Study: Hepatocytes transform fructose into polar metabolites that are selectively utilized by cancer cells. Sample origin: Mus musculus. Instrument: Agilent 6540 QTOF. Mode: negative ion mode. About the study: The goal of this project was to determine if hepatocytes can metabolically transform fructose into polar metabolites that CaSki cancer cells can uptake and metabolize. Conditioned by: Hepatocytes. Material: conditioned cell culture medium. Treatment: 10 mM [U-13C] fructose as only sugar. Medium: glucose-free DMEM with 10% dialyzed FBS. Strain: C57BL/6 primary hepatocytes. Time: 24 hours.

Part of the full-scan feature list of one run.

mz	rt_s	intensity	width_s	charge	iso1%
1051.787	214	1.7e3	11	-	-
726.326	214	1.7e3	13	-	-
185.083	214	1.6e3	33	-	-
1157.748	214	1.5e3	11	-	-
146.046	214	1.4e3	8	-	-
142.016	214	1.2e3	16	-	-
982.005	214	9.6e2	36	-	-
161.047	214	8.5e2	8	-	-
1130.181	214	6.8e2	8	-	-
116.939	215	2.8e3	15	-	-
706.331	215	2.2e3	16	-	-
779.310	215	1.9e3	15	-	-
620.362	215	1.4e3	14	-	-
494.976	215	1.3e3	12	-	-
204.917	215	1.3e3	32	-	-
938.256	215	1.2e3	14	-	-
173.062	215	1.2e3	10	-	-
918.259	215	1.1e3	14	-	-
281.251	215	1.1e3	35	-	-
925.825	215	1.0e3	8	-	-
98.967	215	9.4e2	17	-	-
909.736	215	7.2e2	12	-	-
196.032	216	2.4e3	16	-	-
146.049	216	1.3e3	13	-	-
143.036	216	9.5e2	11	-	-
1044.229	216	8.3e2	6	-	-
832.796	216	7.3e2	10	-	-
151.001	217	2.4e3	34	-	-
832.295	217	1.6e3	15	-	-
204.986	217	1.3e3	10	-	-
214.837	217	1.0e3	34	-	-
244.910	217	1.0e3	17	-	-
203.871	217	8.1e2	12	-	-
522.808	217	7.8e2	18	-	-
153.029	217	7.7e2	10	-	-
414.130	218	2.1e3	22	-	-
613.807	218	2.1e3	84	1	61
121.029	218	1.5e3	9	-	-
91.026	218	1.3e3	47	-	-
185.975	218	1.3e3	10	-	-
971.246	218	1.2e3	14	-	-
60.021	218	1.1e3	8	-	-
1016.685	218	7.4e2	19	-	-
1028.707	218	6.9e2	7	-	-
402.877	219	2.1e3	88	-	-
401.381	219	2.0e3	13	-	-
346.875	219	1.9e3	29	-	-
182.934	219	1.3e3	44	-	-
95.063	219	7.7e2	13	-	-
1182.618	219	7.4e2	18	-	-
270.952	220	1.2e3	13	-	-
124.979	220	1.0e3	8	-	-
307.118	220	1.0e3	8	-	-
237.936	220	8.9e2	8	-	-
944.938	220	8.8e2	15	-	-
58.031	220	8.2e2	14	-	-
490.972	220	8.1e2	19	-	-
971.717	220	7.9e2	7	-	-
312.918	221	1.6e3	96	-	-
666.294	221	1.3e3	23	-	-
204.915	221	1.3e3	5	-	-
1056.656	221	1.2e3	35	-	-
227.204	221	1.0e3	37	-	-
116.037	221	8.8e2	9	-	-
424.982	221	8.1e2	8	-	-
294.182	221	7.6e2	18	-	-
580.321	221	7.0e2	9	-	-
116.935	222	2.1e3	8	-	-
950.694	222	2.0e3	24	-	-
368.889	222	1.4e3	33	-	-
613.313	222	1.4e3	12	-	-
654.793	222	1.4e3	50	-	-
1120.641	222	1.2e3	20	-	-
792.247	222	8.9e2	20	-	-
1098.657	222	8.3e2	28	-	-
767.419	222	7.9e2	11	-	-
845.221	222	7.7e2	10	-	-
1014.998	222	7.6e2	14	-	-
865.766	222	7.6e2	6	-	-
909.707	222	7.1e2	9	-	-
272.024	223	9.9e2	7	-	-
633.299	223	9.6e2	25	-	-
1162.625	223	8.5e2	9	-	-
970.692	224	2.9e3	74	-	-
825.737	224	2.6e3	88	-	-
877.714	224	2.4e3	25	-	-
255.985	224	1.9e3	23	-	-
825.243	224	1.3e3	17	-	-
1195.607	224	8.2e2	9	-	-
628.780	224	6.8e2	13	-	-
314.903	225	2.1e3	34	-	-
494.970	225	1.1e3	9	-	-
966.013	225	1.1e3	14	-	-
226.083	225	9.3e2	6	-	-
130.048	225	8.9e2	7	-	-
430.850	225	8.6e2	25	-	-
205.867	225	8.1e2	14	-	-
238.930	225	7.6e2	8	-	-
1071.996	225	6.9e2	7	-	-
348.390	226	2.6e3	57	-	-
1142.626	226	1.4e3	30	-	-
361.953	226	1.2e3	8	-	-
428.843	226	1.2e3	24	-	-
789.412	226	1.1e3	8	-	-
772.262	226	1.0e3	27	-	-
732.092	226	1.0e3	13	-	-
825.062	226	1.0e3	14	-	-
895.379	226	9.6e2	10	3	82
1037.155	226	8.7e2	22	-	-
328.909	226	7.9e2	4	-	-
1038.670	226	7.8e2	18	-	-
394.984	227	1.7e3	11	-	-
230.986	227	1.2e3	21	-	-
719.768	227	1.2e3	16	-	-
105.938	227	1.1e3	39	-	-
754.078	227	1.1e3	16	-	-
1109.636	227	9.0e2	25	-	-
1117.645	227	8.9e2	17	-	-
1191.263	227	8.6e2	11	-	-
61.058	227	7.4e2	9	-	-
983.678	228	2.0e3	22	-	-
873.383	228	1.3e3	10	-	-
1248.588	228	1.3e3	17	-	-
719.777	228	1.1e3	31	-	-
1107.306	228	7.5e2	10	-	-
897.710	229	2.8e3	22	-	-
844.728	229	2.7e3	26	-	-
230.940	229	2.0e3	101	-	-
507.846	229	2.0e3	12	-	-
123.999	229	1.7e3	7	-	-
1003.675	229	1.3e3	27	2	61
250.945	229	1.3e3	8	-	-
838.058	229	1.1e3	19	-	-
171.139	229	7.1e2	6	-	-
165.078	230	1.6e3	10	-	-
171.963	230	1.6e3	38	-	-
526.831	230	1.5e3	38	-	-
613.307	230	1.4e3	23	-	-
1089.645	230	1.2e3	25	-	-
686.282	230	1.1e3	20	-	-
1001.345	230	1.1e3	6	-	-
860.057	230	1.1e3	19	-	-
1071.976	230	9.9e2	7	-	-
1195.592	230	7.5e2	6	-	-
898.210	230	7.2e2	21	-	-
350.872	231	1.5e3	14	-	-
185.974	231	1.3e3	13	-	-
944.026	231	1.3e3	19	-	-
825.233	231	1.2e3	11	-	-
237.933	231	1.1e3	21	-	-
408.860	231	1.0e3	11	-	-
548.839	231	9.2e2	8	-	-
134.979	231	8.8e2	8	-	-
307.115	231	8.1e2	5	-	-
1049.994	231	7.9e2	8	-	-
116.943	232	2.1e3	5	-	-
719.274	232	1.5e3	26	-	-
562.878	232	1.5e3	21	-	-
547.838	232	1.3e3	12	-	-
135.948	232	1.2e3	15	-	-
416.848	232	1.1e3	33	-	-
895.371	232	1.1e3	15	-	-
186.976	232	9.8e2	17	-	-
196.942	232	8.8e2	15	-	-
227.209	232	8.6e2	6	-	-
325.185	232	8.4e2	10	-	-
772.757	232	7.4e2	11	-	-
178.841	232	7.3e2	8	-	-
522.816	232	6.8e2	21	-	-
123.972	233	1.6e3	16	-	-
826.740	233	1.4e3	45	-	-
237.938	233	1.1e3	8	-	-
739.261	233	9.6e2	17	-	-
364.880	233	8.0e2	19	-	-
666.787	233	7.6e2	17	-	-
340.904	233	7.2e2	29	-	-
1037.665	234	1.2e3	44	-	-
324.886	234	7.3e2	12	-	-
909.720	234	7.1e2	17	-	-
453.855	235	2.1e3	61	-	-
239.061	235	1.0e3	9	-	-
982.018	236	1.1e3	10	-	-
238.927	236	8.7e2	23	-	-
984.190	236	7.5e2	19	-	-
350.877	237	1.1e3	10	-	-
614.809	237	1.1e3	26	-	-
408.861	237	1.0e3	10	-	-
444.980	238	1.4e3	14	-	-
190.008	238	1.4e3	5	-	-
613.299	238	9.9e2	16	-	-
1076.663	238	7.1e2	20	-	-
95.982	239	1.5e3	178	-	-
361.951	239	8.9e2	11	-	-
205.868	239	8.5e2	7	-	-
111.008	239	7.4e2	12	-	-
762.320	240	1.8e3	27	-	-
227.207	240	9.4e2	10	-	-
603.374	241	1.2e3	21	-	-
508.843	241	9.7e2	37	-	-
58.029	241	9.3e2	22	-	-
